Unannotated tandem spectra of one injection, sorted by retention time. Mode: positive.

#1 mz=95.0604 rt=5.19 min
#Mass;Height [%]
53.9978;100
54.0344;63
55.0543;3
67.0544;5
68.0497;5
95.0599;29

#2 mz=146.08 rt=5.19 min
#Mass;Height [%]
62.9294;100
76.0395;6
100.0754;3
121.9667;46
122.9697;32

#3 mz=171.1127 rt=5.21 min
#Mass;Height [%]
55.0544;7
56.0498;7
57.0575;11
58.0651;6
67.0544;4
69.0700;6
72.0445;15
72.0805;2
81.0696;2
83.0858;3
84.0446;32
84.0810;7
89.0708;7
95.0856;2
107.0856;5
108.0806;10
109.1012;2
112.0759;7
114.0912;5
125.1078;100
126.0917;4
130.0502;17
130.0869;8
142.0866;2
153.1028;5
154.0867;6
171.1135;92

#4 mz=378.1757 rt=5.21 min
#Mass;Height [%]
55.0547;9
67.0544;5
69.0700;21
79.0545;3
81.0696;9
85.0286;4
91.0544;3
93.0701;14
95.0855;16
97.1012;7
111.1164;4
114.0669;4
121.1013;10
129.0182;3
139.1122;19
167.1068;100
185.1171;21

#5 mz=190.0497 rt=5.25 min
#Mass;Height [%]
89.0389;17
110.0597;2
116.0497;26
134.0596;4
162.0550;100
172.0065;2
190.0511;41

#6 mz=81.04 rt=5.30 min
#Mass;Height [%]
53.9978;36
54.0343;100
64.9785;3
79.0545;4

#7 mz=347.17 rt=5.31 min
#Mass;Height [%]
53.0389;14
55.0547;17
67.0545;30
69.0699;21
73.0283;5
79.0545;34
81.0336;7
81.0697;24
85.0286;16
91.0545;52
93.0700;77
95.0126;21
95.0486;5
95.0856;31
97.0648;6
105.0701;27
107.0855;88
109.1009;27
121.0647;5
133.1019;6
135.1168;100
141.0177;32
147.1158;6
153.1277;82
159.1176;7
171.1390;20
293.1366;14
311.1490;5

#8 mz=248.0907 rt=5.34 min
#Mass;Height [%]
56.0500;12
61.0108;2
65.0387;6
67.0545;12
69.0699;7
84.0445;100
85.0650;2
91.0544;73
92.0572;5
93.0700;5
102.0550;13
122.0268;7
130.0502;83
131.0689;6
135.1169;3
153.1278;10
162.0218;6
164.0376;2
167.1070;7
189.0586;2
231.1401;7

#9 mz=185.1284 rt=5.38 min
#Mass;Height [%]
69.0335;6
70.0650;17
98.0601;57
100.0757;6
125.1075;18
126.0915;100
143.1184;10
185.1292;21

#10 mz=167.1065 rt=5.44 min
#Mass;Height [%]
53.0389;27
55.0547;9
65.0382;7
67.0544;9
75.0443;11
79.0538;30
81.0447;27
85.0650;31
86.0604;9
91.0545;46
93.0700;100
103.0754;13
105.0702;12
107.0856;40
109.0645;8
109.0763;8
121.0760;28
121.1011;57
122.0703;6
123.0923;9
125.0904;6
125.1077;6
134.0551;28
139.0874;9
139.0983;7
145.8128;7
149.0972;24
167.1070;22

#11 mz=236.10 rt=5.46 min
#Mass;Height [%]
55.0543;3
56.0498;2
62.9295;24
64.9275;26
84.0444;2
130.0503;5
171.8691;6
177.0578;3
189.8798;100
212.8980;59

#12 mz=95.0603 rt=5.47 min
#Mass;Height [%]
53.9978;100
54.0343;71
67.0289;2
67.0544;4
68.0496;3
95.0601;27

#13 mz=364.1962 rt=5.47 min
#Mass;Height [%]
53.0389;7
55.0547;6
57.0337;3
57.0704;4
67.0544;11
69.0699;13
79.0545;15
81.0696;19
83.0858;3
85.0286;7
89.0596;4
91.0542;27
93.0698;50
95.0126;12
95.0856;20
100.1125;4
105.0702;3
107.0854;44
109.1009;24
128.0617;4
135.1167;69
141.0179;16
153.1276;100
159.0301;4
171.1369;5
188.0713;5
268.8106;4
311.1489;4

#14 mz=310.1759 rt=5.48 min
#Mass;Height [%]
56.0497;4
65.0386;3
83.0607;7
84.0444;70
85.0284;4
91.0542;43
101.0713;3
129.0651;12
130.0500;100
136.0752;13
147.0764;11
219.1120;2
247.1068;5
248.0905;7
265.1200;11

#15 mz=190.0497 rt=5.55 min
#Mass;Height [%]
89.0383;17
108.0445;5
110.0597;4
116.0498;23
134.0595;4
162.0551;100
172.0065;3
190.0487;39

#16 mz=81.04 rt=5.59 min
#Mass;Height [%]
53.9978;40
54.0343;100
58.0525;2
79.0538;3

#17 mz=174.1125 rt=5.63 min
#Mass;Height [%]
55.0547;5
56.0498;6
57.0337;3
57.0700;2
58.0068;2
58.0655;3
63.9070;3
64.9274;7
69.0335;4
70.0649;4
71.0492;4
72.0445;5
86.0604;18
86.0960;5
98.0601;3
100.0394;6
100.0754;100
109.9481;6
110.0959;4
123.9636;3
128.0699;6
128.1071;30
146.0603;10
156.1016;31
174.1119;13

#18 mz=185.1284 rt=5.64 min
#Mass;Height [%]
69.0335;6
70.0650;14
98.0601;60
100.0753;6
125.1075;16
126.0915;100
143.1186;8
185.1290;25

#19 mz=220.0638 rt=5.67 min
#Mass;Height [%]
56.0499;51
62.9293;10
79.0544;2
81.0571;3
84.0444;64
88.0393;100
91.0543;9
96.0086;2
112.0397;9
112.0476;2
114.0379;2
114.8625;2
130.0501;93
149.0954;3
167.1069;3
187.8819;26
192.0649;3
196.8823;17
203.1105;4
205.9822;3

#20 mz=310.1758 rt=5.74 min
#Mass;Height [%]
56.0498;5
65.0386;2
83.0600;7
84.0445;64
85.0285;2
91.0544;46
101.0703;3
129.0653;11
130.0501;100
136.0753;11
147.0766;10
247.1069;4
248.0896;6
265.1201;13

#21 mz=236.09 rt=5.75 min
#Mass;Height [%]
55.0546;3
56.0497;2
62.9294;24
64.9274;23
84.0444;3
122.0267;2
130.0500;5
131.0532;3
162.0217;2
171.8689;7
177.0577;3
189.8819;100
194.8854;2
212.8975;53

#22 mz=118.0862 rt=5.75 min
#Mass;Height [%]
53.0389;13
58.0655;100
59.0734;3
72.0444;5
72.0804;3
76.0760;52
77.0384;3
95.0495;4
100.0753;38
108.9694;3
113.0715;3
118.0857;28

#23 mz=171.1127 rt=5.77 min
#Mass;Height [%]
55.0545;6
56.0500;8
57.0575;8
72.0446;12
72.0804;3
84.0446;46
84.0813;10
89.0707;6
108.0808;7
112.0757;5
125.1077;100
126.0916;4
130.0502;21
130.0872;6
153.1026;4
154.0866;3
171.1134;78

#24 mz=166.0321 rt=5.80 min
#Mass;Height [%]
59.0493;2
65.0387;3
81.0336;5
83.0599;5
96.0443;4
97.0104;11
100.0754;3
102.0215;2
102.0547;3
104.0490;5
105.0569;8
108.0644;3
122.0600;8
124.0422;31
124.0864;41
125.0055;5
132.0450;3
133.0522;100
148.0749;3
149.1420;2
166.0323;76

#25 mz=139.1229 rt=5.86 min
#Mass;Height [%]
56.9651;7
81.0447;4
83.0607;5
96.0684;15
97.0757;5
109.0763;8
110.0849;4
111.0553;8
111.0919;7
121.0394;5
121.0760;5
125.8288;4
139.1229;100

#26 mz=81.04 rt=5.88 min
#Mass;Height [%]
53.9978;32
54.0343;100

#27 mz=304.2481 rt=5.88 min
#Mass;Height [%]
53.0023;5
55.0544;11
69.0701;80
85.0286;8
111.1165;100
130.0657;4
199.1686;12

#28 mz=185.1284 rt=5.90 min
#Mass;Height [%]
69.0334;7
70.0649;15
93.0700;3
98.0600;54
100.0753;6
125.1075;17
126.0915;100
143.1187;9
185.1286;28

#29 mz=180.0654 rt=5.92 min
#Mass;Height [%]
51.0231;3
53.0390;17
95.0495;4
105.0333;100
121.9667;3
129.0655;3
130.0502;7
163.1224;12
180.0650;6

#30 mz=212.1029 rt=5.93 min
#Mass;Height [%]
56.0498;7
58.0656;19
59.0494;4
68.0497;4
72.0810;14
81.0447;2
83.0606;22
88.0761;4
90.0913;13
96.0682;8
97.0755;7
109.0763;20
123.0107;17
124.0865;100
166.0970;26
168.0700;5
170.0919;20
194.0925;6

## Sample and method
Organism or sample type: Homo sapiens
Acquired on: Q Exactive
Preparation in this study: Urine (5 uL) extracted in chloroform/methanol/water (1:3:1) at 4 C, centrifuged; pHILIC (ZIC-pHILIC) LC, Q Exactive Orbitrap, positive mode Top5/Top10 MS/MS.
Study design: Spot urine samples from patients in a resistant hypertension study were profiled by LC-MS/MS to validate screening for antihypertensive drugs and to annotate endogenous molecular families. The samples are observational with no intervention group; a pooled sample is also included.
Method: pHILIC, Q Exactive, positive mode MS/MS
Smoking: Smoker
Material: urine
Extract: chloroform/methanol/water (1:3:1)
Clinical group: resistant hypertension patients
Project: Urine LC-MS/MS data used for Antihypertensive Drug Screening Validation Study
